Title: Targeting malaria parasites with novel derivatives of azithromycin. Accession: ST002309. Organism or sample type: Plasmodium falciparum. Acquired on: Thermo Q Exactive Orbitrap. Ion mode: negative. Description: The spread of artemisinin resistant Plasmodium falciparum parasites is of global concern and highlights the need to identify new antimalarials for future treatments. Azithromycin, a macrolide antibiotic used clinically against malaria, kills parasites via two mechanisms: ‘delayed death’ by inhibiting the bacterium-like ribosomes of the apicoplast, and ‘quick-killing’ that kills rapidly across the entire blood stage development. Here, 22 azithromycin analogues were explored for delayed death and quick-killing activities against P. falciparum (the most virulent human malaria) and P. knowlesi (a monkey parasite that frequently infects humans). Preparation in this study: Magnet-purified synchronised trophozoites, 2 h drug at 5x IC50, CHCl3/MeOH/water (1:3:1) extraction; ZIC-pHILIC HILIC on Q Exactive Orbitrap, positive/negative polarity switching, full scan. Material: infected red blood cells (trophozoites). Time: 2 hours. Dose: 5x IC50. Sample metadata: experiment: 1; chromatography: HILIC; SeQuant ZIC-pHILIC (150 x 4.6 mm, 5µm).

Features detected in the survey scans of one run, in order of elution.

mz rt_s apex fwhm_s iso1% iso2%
125.900 450 1.6e5 22 - -
145.087 450 1.5e5 7 - -
170.082 450 1.5e5 5 - -
667.420 450 1.4e5 5 - -
172.098 450 9.5e4 5 - -
525.958 451 1.7e5 7 - -
665.327 451 1.4e5 4 - -
258.146 451 1.1e5 4 - -
398.011 451 7.8e4 3 - -
569.264 452 7.2e4 3 - -
631.923 452 6.8e4 8 - -
503.976 452 5.5e4 7 - -
115.001 453 6.4e4 8 - -
241.218 453 4.7e4 7 - -
533.253 453 4.1e4 3 - -
848.602 454 6.9e4 21 - -
255.032 454 4.0e4 9 - -
714.509 454 3.8e4 6 - -
146.980 456 5.6e4 7 - -
1056.649 456 4.0e4 18 - -
282.252 456 3.6e4 7 - -
1120.634 456 3.6e4 14 - -
652.788 457 1.3e5 11 - -
716.523 457 4.6e4 11 - -
716.787 459 5.3e4 7 - -
547.828 459 3.8e4 6 - -
165.039 460 5.4e4 4 - -
160.025 460 5.0e4 15 - -
725.806 460 3.4e4 14 - -
758.771 462 6.9e4 28 - -
100.998 462 4.7e4 7 - -
984.173 462 3.7e4 10 - -
742.546 462 3.6e4 8 - -
188.972 462 3.4e4 7 - -
188.922 463 3.6e4 10 - -
103.999 463 3.4e4 15 - -
155.021 463 1.6e5 17 - -
112.015 463 7.2e4 27 - -
122.025 463 3.6e4 18 - -
655.291 464 5.3e4 6 - -
1089.637 464 5.1e4 10 - -
633.298 464 4.4e4 9 - -
739.762 465 3.9e4 16 - -
426.286 465 3.8e4 4 - -
906.734 466 4.0e4 12 - -
798.798 466 3.9e4 7 - -
267.233 466 3.7e4 14 - -
169.098 467 1.5e5 113 - -
970.685 467 8.7e4 35 - -
705.797 467 6.9e4 18 - -
504.860 467 6.5e4 8 - -
536.236 467 6.3e4 13 - -
789.781 467 5.9e4 12 - -
792.243 467 5.0e4 19 - -
648.119 467 3.9e4 11 - -
386.205 467 3.7e4 5 - -
707.770 468 1.1e5 6 - -
610.824 468 8.9e4 13 - -
820.779 468 4.3e4 13 - -
767.747 468 4.2e4 6 - -
329.121 468 4.1e4 5 - -
168.067 469 1.1e5 11 - -
199.170 469 6.1e4 53 - -
241.217 469 4.7e4 22 - -
398.183 469 3.9e4 14 - -
599.305 469 3.6e4 9 - -
560.817 469 3.4e4 14 - -
130.931 469 3.4e4 9 - -
112.986 470 5.5e4 22 - -
1116.638 470 5.3e4 12 - -
1037.657 471 3.8e4 15 - -
129.092 471 3.5e4 18 - -
789.405 472 6.7e4 12 - -
325.904 472 4.8e4 16 - -
145.051 472 3.6e4 7 - -
849.606 472 3.5e4 25 - -
845.726 472 3.4e4 16 - -
289.128 473 8.9e4 21 - -
641.825 473 6.3e4 5 - -
813.733 473 5.8e4 9 - -
91.639 473 5.3e4 30 - -
504.860 473 5.1e4 14 - -
146.025 473 4.4e4 10 - -
469.278 473 3.7e4 12 - -
267.615 473 3.5e4 14 - -
1015.673 474 4.2e4 30 - -
674.796 475 8.8e4 30 - -
580.315 475 5.2e4 14 - -
101.061 475 4.7e4 9 - -
825.228 475 4.0e4 6 - -
218.123 476 7.9e4 30 - -
330.107 476 6.5e4 21 - -
992.688 476 4.3e4 5 - -
919.699 476 3.5e4 25 - -
666.781 477 5.4e4 8 - -
278.115 477 4.7e4 14 - -
928.718 477 4.6e4 7 - -
255.089 478 6.9e4 9 - -
258.146 478 5.9e4 29 - -
702.791 478 5.6e4 16 - -
672.824 478 3.8e4 20 - -
417.976 478 3.7e4 19 - -
268.150 479 8.2e4 24 - -
239.102 479 4.5e4 14 - -
119.050 479 3.8e4 15 - -
126.905 479 3.5e4 15 - -
301.102 480 7.1e4 18 - -
838.056 480 5.5e4 5 - -
548.828 480 4.4e4 4 - -
789.785 480 3.7e4 8 - -
652.815 481 6.5e4 3 - -
655.291 481 6.0e4 4 - -
613.301 481 5.6e4 16 - -
661.451 482 4.5e4 6 - -
825.318 483 4.7e4 4 - -
644.093 483 3.7e4 15 - -
714.816 485 4.8e4 20 - -
613.094 485 4.5e4 11 - -
738.114 485 4.5e4 10 - -
279.094 485 4.2e4 13 - -
345.066 485 4.1e4 19 - -
708.067 486 6.1e4 13 - -
227.202 486 6.0e4 6 - -
264.117 487 2.6e5 17 - -
529.242 487 1.7e5 15 39 -
666.075 487 8.9e4 10 - -
557.842 487 6.9e4 33 - -
167.058 487 6.7e4 43 - -
188.911 487 4.8e4 9 - -
666.780 487 4.4e4 7 - -
115.040 488 1.0e5 18 - -
168.050 488 6.6e4 31 - -
679.361 488 5.5e4 7 - -
856.022 488 4.1e4 8 - -
719.353 489 1.7e5 15 33 -
166.048 489 1.2e5 14 - -
909.299 489 6.7e4 11 - -
759.372 489 6.4e4 7 - -
91.639 489 4.8e4 11 - -
803.335 489 8.3e4 11 - -
488.309 489 6.5e4 7 - -
154.087 489 4.8e4 12 - -
781.354 490 2.1e5 14 49 19
264.619 490 7.0e4 11 - -
750.056 490 6.2e4 7 - -
560.817 490 4.0e4 11 - -
655.084 491 7.2e4 12 68 -
100.974 491 7.1e4 5 - -
504.860 491 6.0e4 5 - -
122.952 491 4.9e4 4 - -
573.232 491 4.1e4 8 - -
173.045 491 3.8e4 9 - -
267.233 491 3.8e4 13 - -
761.048 492 5.0e4 8 - -
820.778 492 4.1e4 4 - -
778.789 492 3.6e4 10 - -
200.088 493 5.9e4 13 - -
124.972 494 5.9e4 7 - -
221.155 494 5.5e4 6 - -
772.747 494 4.8e4 10 - -
798.798 494 4.6e4 5 - -
602.102 494 4.2e4 11 - -
747.788 495 6.6e4 11 - -
122.981 495 3.4e4 7 - -
341.183 496 6.7e4 20 - -
451.305 496 5.8e4 9 - -
845.229 496 3.6e4 11 - -
754.417 497 4.0e4 9 - -
875.734 497 4.0e4 11 - -
172.098 497 3.5e4 9 - -
101.981 497 3.4e4 56 - -
537.832 498 1.4e5 55 - -
100.979 498 5.8e4 9 - -
120.046 498 5.0e4 12 - -
893.771 498 4.4e4 22 - -
515.851 499 1.4e5 34 - -
91.639 499 5.4e4 9 - -
898.208 499 5.2e4 7 - -
273.926 499 4.7e4 21 - -
707.770 500 1.2e5 11 - -
303.909 500 9.1e4 28 - -
864.731 500 7.5e4 20 - -
100.972 500 4.7e4 11 - -
702.793 500 4.3e4 12 - -
105.936 501 9.2e4 28 - -
401.183 501 9.1e4 27 - -
116.929 502 1.3e5 103 - -
623.268 502 5.9e4 13 - -
789.782 502 5.2e4 15 - -
633.296 502 5.1e4 9 - -
917.724 502 4.6e4 12 - -
866.716 503 8.3e4 8 - -
1049.987 503 5.2e4 6 - -
356.161 503 4.4e4 9 - -
944.023 503 4.0e4 6 - -
904.763 503 3.7e4 9 - -
260.104 504 8.5e4 21 - -
311.131 504 6.3e4 13 - -
842.760 504 5.4e4 12 - -
186.017 504 4.1e4 12 - -
1001.334 504 3.7e4 11 - -
182.010 505 7.0e4 10 - -
580.815 505 5.0e4 10 - -
844.074 505 3.9e4 10 - -
826.730 506 7.6e4 29 - -
641.824 506 7.4e4 9 - -
325.904 506 5.8e4 11 - -
713.327 506 4.5e4 7 - -
1120.632 506 4.1e4 11 - -
1056.648 506 4.0e4 6 - -
610.824 507 1.3e5 38 - -
686.780 507 5.3e4 5 - -
862.772 507 3.4e4 11 - -
420.878 508 7.2e4 14 - -
245.097 508 4.3e4 17 - -
694.807 509 9.9e4 30 - -
666.281 509 8.1e4 37 - -
813.734 509 7.2e4 23 - -
992.687 509 5.4e4 28 - -
187.098 509 4.4e4 9 - -
882.780 509 4.3e4 8 - -
825.729 510 1.5e5 128 - -
442.862 510 8.4e4 8 - -
87.009 510 5.0e4 16 - -
898.711 510 4.6e4 6 - -
809.788 510 3.6e4 9 - -
931.693 511 9.8e4 23 - -
614.800 511 6.7e4 4 - -
966.012 511 5.5e4 11 - -
451.878 511 5.2e4 11 - -
732.428 511 4.0e4 16 - -
154.037 512 1.2e5 36 - -
522.268 512 4.3e4 15 - -
633.797 512 3.6e4 15 - -
368.884 513 1.3e5 24 - -
218.103 513 4.3e4 8 - -
185.082 513 4.0e4 9 - -
758.778 514 1.1e5 8 - -
752.768 514 4.4e4 14 - -
134.047 514 4.2e4 8 - -
875.737 514 4.0e4 7 - -
213.115 514 3.6e4 35 - -
249.055 514 8.0e4 15 - -
825.226 514 7.9e4 10 - -
626.295 514 5.9e4 7 - -
451.305 514 5.0e4 7 - -
928.717 514 4.8e4 4 - -
188.969 515 6.0e4 16 - -
322.118 515 5.9e4 6 - -
904.762 515 5.9e4 12 - -
100.978 515 5.1e4 6 - -
122.983 515 4.8e4 6 - -
878.709 515 3.8e4 13 - -
683.817 516 6.4e4 17 - -
298.190 516 4.7e4 4 - -
917.719 516 4.6e4 9 - -
1037.657 516 4.3e4 11 - -
682.123 516 4.0e4 10 - -
1014.671 517 2.8e5 160 - -
621.815 517 1.4e5 62 - -
686.279 517 8.3e4 25 - -
301.139 517 8.0e4 17 - -
599.833 517 6.9e4 20 - -
972.684 517 6.4e4 12 - -
91.639 517 6.3e4 21 - -
1056.654 517 5.7e4 20 - -
238.109 517 4.2e4 10 - -
122.951 517 3.9e4 10 - -
221.154 518 5.8e4 8 - -
809.787 518 4.2e4 11 - -
730.787 519 6.9e4 13 - -
803.070 519 4.3e4 7 - -
736.797 520 9.7e4 30 - -
738.112 520 7.5e4 14 - -
789.781 520 5.8e4 6 - -
724.773 520 5.7e4 12 - -
129.092 520 5.1e4 6 - -
244.130 521 1.3e5 33 - -
769.770 521 7.3e4 22 - -
853.753 521 6.2e4 8 - -
107.934 521 4.3e4 33 - -
931.192 521 4.2e4 21 - -
213.124 522 1.5e5 31 - -
1098.654 522 1.3e5 128 - -
652.816 522 1.1e5 47 - -
714.817 522 5.9e4 13 - -
661.451 522 5.6e4 21 - -
526.835 523 1.9e5 100 - -
295.406 523 8.7e4 39 - -
236.105 523 4.8e4 13 - -
821.576 523 4.7e4 10 - -
417.976 523 3.9e4 19 - -
614.801 524 6.6e4 10 - -
686.781 524 4.5e4 12 - -
1015.674 524 4.3e4 5 - -
950.689 525 1.3e5 69 - -
580.314 525 6.8e4 22 - -
1001.331 525 5.1e4 4 - -
845.229 525 4.8e4 7 - -
488.309 525 4.3e4 13 - -
91.639 526 5.6e4 4 - -
100.979 526 5.5e4 15 - -
906.734 526 5.3e4 13 - -
188.911 526 5.1e4 7 - -
518.267 526 4.3e4 11 - -
453.850 527 1.8e5 126 - -
341.147 527 1.4e5 15 - -
441.864 527 9.4e4 41 - -
1003.670 527 8.2e4 8 - -
504.860 527 7.0e4 12 - -
746.754 527 7.0e4 11 - -
188.922 527 6.9e4 45 - -
723.457 527 6.3e4 7 - -
719.096 527 5.6e4 6 - -
228.908 527 5.5e4 13 - -
416.186 527 3.6e4 23 - -
633.299 528 5.9e4 13 - -
704.106 528 4.8e4 13 - -
557.293 528 4.6e4 17 - -
811.761 529 5.5e4 8 - -
882.778 529 4.7e4 16 - -
789.403 530 1.2e5 9 - -
495.842 530 1.0e5 11 - -
716.790 530 9.0e4 7 - -
898.205 530 5.6e4 12 - -
100.993 530 4.9e4 11 - -
560.316 531 8.0e4 4 - -
767.747 531 4.3e4 6 101 -
772.745 531 3.5e4 23 - -
130.051 532 6.5e4 13 - -
919.699 532 5.0e4 3 - -
754.751 532 4.2e4 15 - -
878.210 533 6.2e4 22 - -
739.761 533 4.8e4 10 - -
158.989 533 3.9e4 11 - -
389.877 534 2.9e5 119 - -
760.752 534 1.1e5 14 - -
789.782 534 6.7e4 6 - -
842.764 534 5.9e4 6 - -
91.639 534 5.9e4 11 - -
451.305 534 4.9e4 23 - -
838.058 535 1.1e5 7 - -
188.957 535 7.9e4 17 - -
249.123 535 6.9e4 11 - -
128.035 535 5.2e4 11 - -
269.248 535 4.2e4 17 - -
613.800 536 1.5e5 83 - -
499.253 536 1.2e5 16 - -
122.982 536 4.0e4 19 - -
689.452 536 3.6e4 11 - -
377.983 537 6.6e4 19 - -
826.729 538 7.3e4 28 - -
727.779 538 5.4e4 7 - -
754.419 538 4.7e4 9 - -
904.760 538 4.3e4 8 - -
1015.673 538 3.9e4 9 - -
767.414 539 1.2e5 42 - -
966.011 539 5.8e4 10 - -
633.296 539 5.8e4 5 - -
228.969 539 4.4e4 8 - -
560.315 539 8.8e4 5 - -
100.979 539 6.6e4 6 - -
325.904 539 6.3e4 10 - -
820.779 539 5.1e4 11 - -
909.710 539 4.7e4 8 - -
817.397 540 6.9e4 4 - -
412.220 541 2.1e5 23 26 -
205.607 541 1.5e5 16 - -
697.107 541 4.1e4 6 - -
632.794 542 2.8e5 105 - -
94.981 542 1.4e5 11 - -
613.298 542 1.0e5 9 - -
630.833 542 8.3e4 15 - -
190.037 542 7.8e4 7 - -
134.047 542 7.0e4 11 - -
984.170 542 6.7e4 6 - -
115.076 542 5.3e4 7 - -
121.030 542 5.3e4 13 - -
654.788 543 2.3e5 85 - -
167.058 543 6.8e4 16 - -
142.982 543 6.6e4 11 - -
188.962 543 3.9e4 11 - -
643.797 544 1.1e5 27 - -
442.864 544 8.0e4 16 - -
724.774 544 6.8e4 6 - -
548.825 544 5.2e4 9 - -
416.187 544 4.5e4 11 - -
758.776 545 1.1e5 40 - -
860.047 545 9.8e4 12 - -
746.755 545 6.2e4 7 - -
725.810 545 4.8e4 10 - -
100.974 546 5.9e4 11 - -
195.075 546 4.5e4 14 - -
228.894 546 3.8e4 11 - -
288.157 547 6.4e4 13 - -
970.687 548 9.9e4 77 - -
508.836 548 6.9e4 7 - -
221.154 548 6.7e4 4 - -
122.984 548 5.6e4 12 - -
682.125 548 5.2e4 10 - -
